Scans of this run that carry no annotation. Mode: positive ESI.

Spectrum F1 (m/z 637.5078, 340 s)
Large, > 20 %: [634.4803,635.4945,637.5087]
Medium, 5–20 %: [135.0849,223.0399,223.1660,281.0518,285.8123,294.0693,353.2321,557.3220,563.3671,571.0363,584.4789]

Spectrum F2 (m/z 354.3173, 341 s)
Large, > 20 %: [313.2910,331.3058]
Medium, 5–20 %: [77.0062,113.0787,115.9678,125.1313,131.0953,149.0967,186.0360,217.1555,238.8792,245.2304,314.3003,331.2456]

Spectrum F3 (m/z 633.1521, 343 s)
Large, > 20 %: [633.1473]
Medium, 5–20 %: [125.1327,223.0636,235.1280,301.0556,339.1554,343.0105,373.0951,374.1177,447.1327,597.3640,630.4732,631.3982,631.5051]

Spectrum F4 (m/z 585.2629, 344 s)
Large, > 20 %: [299.1429,300.1458]
Medium, 5–20 %: [128.0709,190.8990,255.0088,272.1513,281.2373,284.1180,299.0487,299.0773,326.8065,547.3233,547.4615,582.2820]

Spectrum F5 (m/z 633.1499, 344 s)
Large, > 20 %: [633.1516]
Medium, 5–20 %: [357.0663,372.1076,373.0984]
Small, ≤ 5 %: [151.0506,257.8860,355.0775,365.2728,371.0970,447.1554,451.7916,554.4765,598.3739,631.4559]

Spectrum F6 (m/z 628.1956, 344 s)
Large, > 20 %: [223.0645,281.0508,355.0710,371.1000,373.0966]
Medium, 5–20 %: [149.0423,266.9982,285.0080,297.0839,356.0701,372.1122,391.2020,429.0978,445.1183]

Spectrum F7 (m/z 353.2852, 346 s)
Large, > 20 %: [331.2980,353.2802]
Medium, 5–20 %: [87.9862,97.1028,99.0634,101.0401,184.8912,198.8616,285.2567,295.1191,332.3080,351.2535,351.2796]
Small, ≤ 5 %: [115.0741]

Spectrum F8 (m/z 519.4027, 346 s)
Large, > 20 %: [239.1612,303.2298,517.3918,519.4072]
Medium, 5–20 %: [217.1629,227.1799,237.1420,265.1763,281.0998,294.2167,321.2455,467.3931,505.4310,517.3440]

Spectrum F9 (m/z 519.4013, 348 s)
Large, > 20 %: [239.1639,519.4032]
Medium, 5–20 %: [237.1544,303.2237,349.3047,434.0992,435.0598,459.4376,463.2289,504.4208,517.3848]
Small, ≤ 5 %: [139.0734,211.1655,351.2011]

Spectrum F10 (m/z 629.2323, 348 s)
Large, > 20 %: [331.0996,343.1055,629.2397]
Medium, 5–20 %: [125.0251,172.0118,211.0865,225.0481,325.1691,352.8013,379.2899,463.2203,502.1937,626.5611,627.4493]

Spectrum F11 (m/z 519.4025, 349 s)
Large, > 20 %: [239.1631,240.1673,303.2326,519.4020]
Medium, 5–20 %: [164.9732,180.8790,285.0040,357.4254,459.1291,469.4167,495.1610,501.3080,517.3239,517.3853]

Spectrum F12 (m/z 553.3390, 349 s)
Large, > 20 %: [298.3499,337.1653,550.6314,551.6346]
Medium, 5–20 %: [113.0952,128.9841,211.0286,267.1214,275.2784,386.1912,532.4676,533.4571,551.3540,551.4259]

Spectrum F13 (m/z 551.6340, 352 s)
Large, > 20 %: [309.1303,532.4455,533.4608,551.6312]
Medium, 5–20 %: [183.0472,242.8401,247.1068,298.3570,303.8452,337.1645,419.3994,434.7820,531.4362,535.3071]

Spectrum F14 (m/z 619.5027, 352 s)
Large, > 20 %: [477.9872,540.0037,617.4736]
Medium, 5–20 %: [290.8635,290.9301,337.2367,339.2548,352.9398,393.9738,455.9856,476.0002,534.9553,558.0099,617.4113]

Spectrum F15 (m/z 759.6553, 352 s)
Large, > 20 %: [184.0738]
Medium, 5–20 %: [124.9986,185.0794,342.7719]
Small, ≤ 5 %: [104.1056,195.0697,211.0940,327.0283,414.2632,425.7046,428.2357,506.4411,693.2427,756.4599]

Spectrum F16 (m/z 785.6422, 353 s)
Large, > 20 %: [184.0737]
Medium, 5–20 %: [185.0755,617.4728,619.4852]
Small, ≤ 5 %: [339.2480,413.2577,618.4761]

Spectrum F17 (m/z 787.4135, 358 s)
Large, > 20 %: [184.0737,619.4811]
Medium, 5–20 %: [284.8143,339.2492,617.4800,620.4883,785.6514]
Small, ≤ 5 %: [192.1277,557.7887,601.4787,618.4785,784.5856]

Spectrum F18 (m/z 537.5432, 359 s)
Large, > 20 %: [281.2932,282.2791,299.3076,300.3081,537.5367]
Medium, 5–20 %: [165.1666,244.8490,261.1524,282.2287,283.2764,290.8219,505.4726,535.3942,535.4319]

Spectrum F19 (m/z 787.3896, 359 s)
Large, > 20 %: [184.0737,619.4949,785.6531]
Medium, 5–20 %: [185.0786,620.4938]
Small, ≤ 5 %: [124.9998,296.2588,334.2207,389.0248,578.7082,617.4749,622.5818,785.5792]

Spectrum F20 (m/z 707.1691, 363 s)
Large, > 20 %: [707.1662]
Medium, 5–20 %: [355.0737,371.0962,372.1020,373.0998]
Small, ≤ 5 %: [80.9460,267.9956,293.1352,360.0338,466.2507,480.6745,545.5480,607.2789,703.4896]

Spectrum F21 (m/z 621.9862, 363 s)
Large, > 20 %: [339.2517,540.0079,619.4886]
Medium, 5–20 %: [214.9970,228.9150,230.9243,284.8110,294.9434,331.9565,413.9812,456.0034,477.9851,558.0164,619.3806]

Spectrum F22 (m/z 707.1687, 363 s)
Large, > 20 %: [707.1682]
Medium, 5–20 %: [373.0975,374.1026]
Small, ≤ 5 %: [123.1182,197.2056,281.0494,298.0798,357.0782,371.0957,372.1127,430.0859,446.1187,448.1165,541.1622]

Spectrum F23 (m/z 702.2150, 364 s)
Large, > 20 %: [147.0630,223.0658,266.9977,281.0493,285.0130,297.0904,299.0605,355.0697,356.0718,371.1034,429.0918,430.0894,445.1195,446.1184]

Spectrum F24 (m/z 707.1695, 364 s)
Large, > 20 %: [707.1666]
Medium, 5–20 %: [190.9026,267.0063,356.0899,423.2357]
Small, ≤ 5 %: [208.0285,287.0210,299.0546,323.1995,341.0204,355.0674,373.1053,393.2460,446.1183]

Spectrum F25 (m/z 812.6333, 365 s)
Large, > 20 %: [184.0734]
Medium, 5–20 %: [138.1201,149.0226,185.0789,809.6301]
Small, ≤ 5 %: [152.0629,219.1823,284.8236,285.8151,498.0927,620.5071,625.2487,676.4042,755.2570]

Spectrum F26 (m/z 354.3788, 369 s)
Large, > 20 %: [132.9902,145.0211,147.1241,153.0197,242.8430,284.2887,332.8788,336.3483,352.3421]

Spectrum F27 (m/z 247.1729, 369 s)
Large, > 20 %: [124.0874]
Medium, 5–20 %: [80.9489,124.0614]
Small, ≤ 5 %: [115.9631,125.0892,125.8704,148.0652,148.0857,188.9912,203.0997,231.0900]

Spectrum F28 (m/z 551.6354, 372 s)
Large, > 20 %: [551.6320]
Medium, 5–20 %: [83.0209,141.1267,147.1212,157.0835,184.8896,255.1953,267.0957,282.2808,298.3411,313.2787,398.1601,497.6698,500.4477]

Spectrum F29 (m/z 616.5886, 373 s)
Large, > 20 %: [135.0025,200.0025,226.9760,311.9522,337.1694,339.2550,343.2238,349.9626,352.8111,403.7231,413.4040,415.9687,540.0105,616.5827]

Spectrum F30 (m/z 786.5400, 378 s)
Large, > 20 %: [184.0727,663.4526]
Medium, 5–20 %: [80.9495,124.0877,185.0804,284.8177,333.8174,356.0298,402.7267,516.8282,617.1662,664.4424,782.5742,783.1834]

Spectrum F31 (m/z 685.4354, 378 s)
Large, > 20 %: [685.4359]
Small, ≤ 5 %: [553.3373]

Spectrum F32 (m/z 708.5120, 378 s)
Large, > 20 %: [439.2070,495.2607,551.3297,607.3893,663.4551,664.4542,665.4560,708.5186]
Medium, 5–20 %: [125.0786,395.0053,496.2714,497.2718,608.3984,669.4406]

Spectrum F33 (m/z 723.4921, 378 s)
Large, > 20 %: [685.4363,686.4382]
Medium, 5–20 %: [607.3895,663.4521]
Small, ≤ 5 %: [551.3269,664.4516,687.4477]

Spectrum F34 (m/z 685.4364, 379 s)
Large, > 20 %: [685.4363]
Small, ≤ 5 %: [664.4622]

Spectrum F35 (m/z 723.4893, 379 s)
Large, > 20 %: [685.4354,686.4415]
Medium, 5–20 %: [607.3857,663.4572,687.4419]
Small, ≤ 5 %: [664.4528]

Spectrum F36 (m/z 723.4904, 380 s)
Large, > 20 %: [685.4353,686.4401]
Medium, 5–20 %: [607.3959,663.4534,687.4446]
Small, ≤ 5 %: [608.3988,664.4484]

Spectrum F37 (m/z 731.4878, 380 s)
Large, > 20 %: [686.4395,687.4417,688.4449]
Medium, 5–20 %: [223.8831,253.1026,342.7759,370.3528,371.3040,440.7683,450.9993,685.4523,689.0012,689.4697,727.3485]

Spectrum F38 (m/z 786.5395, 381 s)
Large, > 20 %: [124.0877,184.0727,663.4655]
Medium, 5–20 %: [122.0955,124.9985,190.9001,302.8282,353.2547,495.2689,525.3714,551.3349,607.3950,653.9787,664.4595]

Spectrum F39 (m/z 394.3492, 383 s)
Large, > 20 %: [394.3508]
Medium, 5–20 %: [100.9139,199.0293,242.8461,243.0817,263.1832,312.7519,331.1716,356.1964,392.3357]

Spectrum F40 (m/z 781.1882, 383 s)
Large, > 20 %: [781.1873]
Medium, 5–20 %: [116.1083,184.0745,223.0589,297.0908,300.0575,355.0696,356.0729,357.0698,360.0210,371.0998,372.1096,373.1020,430.0880]

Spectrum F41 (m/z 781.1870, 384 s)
Large, > 20 %: [781.1864]
Medium, 5–20 %: [281.0529,355.0689,356.0716,371.1005,372.1033,446.1184]
Small, ≤ 5 %: [299.0642,359.0348,360.0328,373.1066,429.0916,430.0903,447.1241]

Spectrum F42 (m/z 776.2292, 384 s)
Large, > 20 %: [223.0720,267.0021,281.0520,285.0146,299.0591,355.0699,357.0684,359.0336,371.1022,372.1028,429.0908,445.1363,446.1262,505.1087]

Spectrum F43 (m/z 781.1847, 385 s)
Large, > 20 %: [781.1875]
Medium, 5–20 %: [223.0658,225.0447,267.0040,299.0621,355.0679,356.0691,357.0676,361.0216,371.1041,372.1008,373.1047,430.0870,447.1151]

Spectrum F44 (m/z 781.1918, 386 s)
Large, > 20 %: [446.1227,781.1852]
Medium, 5–20 %: [184.0805,185.0769,250.8578,344.0233,355.0716,371.1057,372.1021,373.1020,374.1145,448.1261,505.1053,520.1412]

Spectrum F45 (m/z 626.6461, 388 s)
Large, > 20 %: [190.9040,623.0334]
Medium, 5–20 %: [263.8323,311.2862,331.1263,340.3565,341.1527,342.7553,342.9773,352.9697,378.1669,477.9984,624.0273,625.0477]

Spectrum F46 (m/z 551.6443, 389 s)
Large, > 20 %: [80.9472,124.0886,174.9650,184.8910,230.0004,298.3417,302.9504,327.1748,334.8699,383.8978,436.8696,543.9265,545.1918,549.3452]

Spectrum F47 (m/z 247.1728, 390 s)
Large, > 20 %: [124.0855]
Medium, 5–20 %: [80.9499,83.0647,125.0853,126.0694,176.8532,219.8819,230.8885,235.8646,235.9001]
Small, ≤ 5 %: [206.1407]

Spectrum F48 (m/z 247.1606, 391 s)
Large, > 20 %: [80.9483,124.0895]
Medium, 5–20 %: [125.0919,148.0847,236.8950]
Small, ≤ 5 %: [189.1129]

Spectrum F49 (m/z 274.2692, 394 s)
Large, > 20 %: [107.9663,159.9751,216.0973,257.2633]

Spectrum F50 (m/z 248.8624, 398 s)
Large, > 20 %: [80.9481,124.0874]
Medium, 5–20 %: [82.9450,83.0602,97.9492,98.9625,107.9657,125.0891,162.9060,165.1130,190.1089,247.1671]

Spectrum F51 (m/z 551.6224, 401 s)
Large, > 20 %: [100.1129,192.9090,221.9159,298.3438,300.7820,341.0042,353.8064,424.3703,465.6889,504.9447,513.9752,534.4352,546.0520,549.3409]

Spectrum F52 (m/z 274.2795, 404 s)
Large, > 20 %: [274.2766]
Medium, 5–20 %: [80.9492,82.9468,90.9748,96.0916,258.9980]

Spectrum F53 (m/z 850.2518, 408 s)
Large, > 20 %: [223.0635,355.0710,356.0666,371.1015,372.0974,373.0973,445.1190,447.1141]
Medium, 5–20 %: [239.0953,297.0818,357.0689,430.0905,446.1248,503.1068]

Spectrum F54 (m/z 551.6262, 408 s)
Large, > 20 %: [80.9487,298.3452,551.6301]
Medium, 5–20 %: [183.9984,263.0143,265.1100,267.2834,282.2867,285.2934,311.2922,311.8598,437.1925,476.9011,511.3824]

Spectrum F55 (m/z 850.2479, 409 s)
Large, > 20 %: [223.0649,266.9990,297.0848,299.0617,355.0703,357.0755,371.1017,372.1013,429.0883,445.1197]
Medium, 5–20 %: [341.0184,373.0934,447.1395,503.1099]

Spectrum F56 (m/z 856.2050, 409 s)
Large, > 20 %: [356.0701,373.0946,856.2064]
Medium, 5–20 %: [223.0609,225.0571,342.0233,355.0670,357.0693,361.0284,372.0946,431.0893,445.1269,447.1178,456.7412]

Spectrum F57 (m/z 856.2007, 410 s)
Large, > 20 %: [856.2042]
Medium, 5–20 %: [90.9744,225.0398,282.0511,288.0168,300.0636,356.0742,357.0706,371.0999,373.1023,374.0933,430.0953,446.1284,505.1077]

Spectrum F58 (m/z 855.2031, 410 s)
Large, > 20 %: [855.2074]
Medium, 5–20 %: [266.9989,282.0532,284.0426,355.0681,356.0744,357.0710,371.0976,373.1010,399.2493,445.1259,446.1249,447.1148,506.1355]

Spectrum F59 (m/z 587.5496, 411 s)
Large, > 20 %: [587.5504]
Medium, 5–20 %: [80.9476,82.9447,196.8609,226.9500,243.2109,287.2709,299.1389,300.1414,328.7715,349.9187,376.7399,471.0830,585.5400]

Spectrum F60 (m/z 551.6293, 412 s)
Large, > 20 %: [551.6361]
Medium, 5–20 %: [123.0443,158.9694,177.1111,210.8928,235.0344,296.2981,325.1267,379.2572,384.8958,466.9718,493.2380,535.5239,549.2877]

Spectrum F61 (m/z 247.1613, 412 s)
Large, > 20 %: [124.0868]
Medium, 5–20 %: [90.9725,107.9726,124.0241,125.0913,129.9472,148.0862,165.1131,189.1181,206.1435,217.8878]
Small, ≤ 5 %: [80.9484,136.9706,194.8701]

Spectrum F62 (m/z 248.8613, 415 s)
Large, > 20 %: [80.9482,124.0866,125.0890]
Medium, 5–20 %: [90.9765,126.0918,148.0838,165.1121,181.0828,189.1155,237.8897]

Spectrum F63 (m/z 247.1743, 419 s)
Large, > 20 %: [124.0873]
Medium, 5–20 %: [80.9484,80.9635,125.0868,200.0782,206.1397,247.1704]
Small, ≤ 5 %: [189.1166,231.8673]

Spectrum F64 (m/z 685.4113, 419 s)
Large, > 20 %: [190.8921,218.9184,295.1903,327.2162,350.9344,352.7830,362.8345,424.1585,440.9064,496.8224,497.2867,682.9004,683.4548,683.5549]

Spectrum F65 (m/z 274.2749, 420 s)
Large, > 20 %: [80.9475,82.9448,88.0704,107.9525,159.1214,255.2468]

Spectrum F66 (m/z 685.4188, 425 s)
Large, > 20 %: [124.0922,176.8793,201.0622,247.1702,248.8324,327.0839,339.8135,400.2782,518.7399,521.7787,531.0432,559.5256,661.9639,682.4124]

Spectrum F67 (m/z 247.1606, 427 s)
Large, > 20 %: [124.0868]
Medium, 5–20 %: [80.9478,125.0896,176.1423,189.1177,190.1187,206.1433]

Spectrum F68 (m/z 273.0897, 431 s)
Large, > 20 %: [80.9499,156.9600,216.9263,226.2623,238.9411,254.2447,256.2674]

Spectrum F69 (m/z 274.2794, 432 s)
Large, > 20 %: [274.2767]
Medium, 5–20 %: [133.9305,255.2531]
Small, ≤ 5 %: [208.9200,271.0351]

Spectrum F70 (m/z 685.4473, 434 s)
Large, > 20 %: [685.4421]
Medium, 5–20 %: [351.1897,355.0736,454.1184,629.2329]
Small, ≤ 5 %: [219.0323,226.9524,323.1451,359.0447,389.8505,505.2007,508.9505,527.7269,661.0229]

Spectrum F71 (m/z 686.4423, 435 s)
Large, > 20 %: [686.4385]
Medium, 5–20 %: [216.9210,223.0917,226.9469,237.1057,293.9561,438.2565,469.1420,559.7571,569.3883]
Small, ≤ 5 %: [190.9036,353.2681,369.3487,393.8685]

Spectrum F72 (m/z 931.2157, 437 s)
Large, > 20 %: [929.2286,931.2226]
Medium, 5–20 %: [283.0600,296.6914,355.0644,357.0813,358.0758,360.0377,362.9148,372.1015,429.0858,447.1090,553.6913,727.0141]

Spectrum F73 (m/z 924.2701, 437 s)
Large, > 20 %: [223.0620,281.0518,282.0516,297.0842,299.0646,355.0710,356.0715,357.0743,371.0997,372.1075,429.0944,430.0957,445.1223,447.0951]

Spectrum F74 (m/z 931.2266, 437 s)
Large, > 20 %: [929.2227,931.2235]
Medium, 5–20 %: [149.0503,150.0464,223.0599,300.0565,343.0156,346.8575,355.0541,358.0699,373.1084,430.0952,432.0721,888.9924]

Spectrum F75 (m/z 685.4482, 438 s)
Large, > 20 %: [153.1395,194.9592,262.0740,278.9146,304.9815,335.1826,346.1010,495.2620,516.0963,520.2658,555.2751,620.9737,683.4268,683.4907]

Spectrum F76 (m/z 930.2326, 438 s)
Large, > 20 %: [282.0422,285.0080,297.0829,355.0658,356.0621,364.8511,371.0957,373.1018,374.0880,429.0912,430.0920,445.1236,446.1212,447.1124]

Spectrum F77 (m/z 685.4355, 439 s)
Large, > 20 %: [685.4325]
Medium, 5–20 %: [216.9244,289.1740,319.2216,351.0913,357.0605,359.0591,404.1052,457.0301,543.4791,604.7445,610.5262,645.5280,652.3829]

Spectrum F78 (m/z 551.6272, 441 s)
Large, > 20 %: [551.6348]
Medium, 5–20 %: [117.8394,144.9808,190.0145,266.1728,298.3462,373.2532,378.9909,394.7843,439.1420]
Small, ≤ 5 %: [118.9762,291.1086,321.8611,372.8867]

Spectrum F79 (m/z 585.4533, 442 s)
Large, > 20 %: [175.0776,247.8856,283.2711,295.1222,299.1459,311.0069,330.8413,339.1732,342.2363,415.9102,449.0163,455.1771,470.2304,475.3990]

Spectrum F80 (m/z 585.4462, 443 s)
Large, > 20 %: [80.9485,585.4440]
Medium, 5–20 %: [82.9449,164.1146,219.9222,352.8926,372.0174,378.0152,378.8211,426.6967,471.2133,514.9578,582.2886,582.3510]

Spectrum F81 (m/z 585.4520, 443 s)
Large, > 20 %: [585.4492]
Medium, 5–20 %: [162.1749,190.9029,200.9553,216.9339,223.0952,239.2192,242.8447,260.8157,290.8403,310.8512,401.7404,471.9065,583.4033]

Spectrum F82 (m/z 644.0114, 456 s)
Large, > 20 %: [644.0126]
Medium, 5–20 %: [162.9229,194.9347,200.8815,440.2247,455.7870,498.6531,498.6964,501.1763,505.5223,526.1951,560.5426,570.6835,602.6301]

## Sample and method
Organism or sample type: Homo sapiens
Mass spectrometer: maXis
Preparation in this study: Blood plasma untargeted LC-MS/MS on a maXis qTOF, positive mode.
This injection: treatment: probe drugs (omeprazole, dextromethorphan, caffeine, midazolam); method: LC-MS/MS positive mode maXis; clinical group: after antibiotics; material: blood plasma; time: 120 min after dosing
Data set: INN - Drug Metabolism Blood
MassIVE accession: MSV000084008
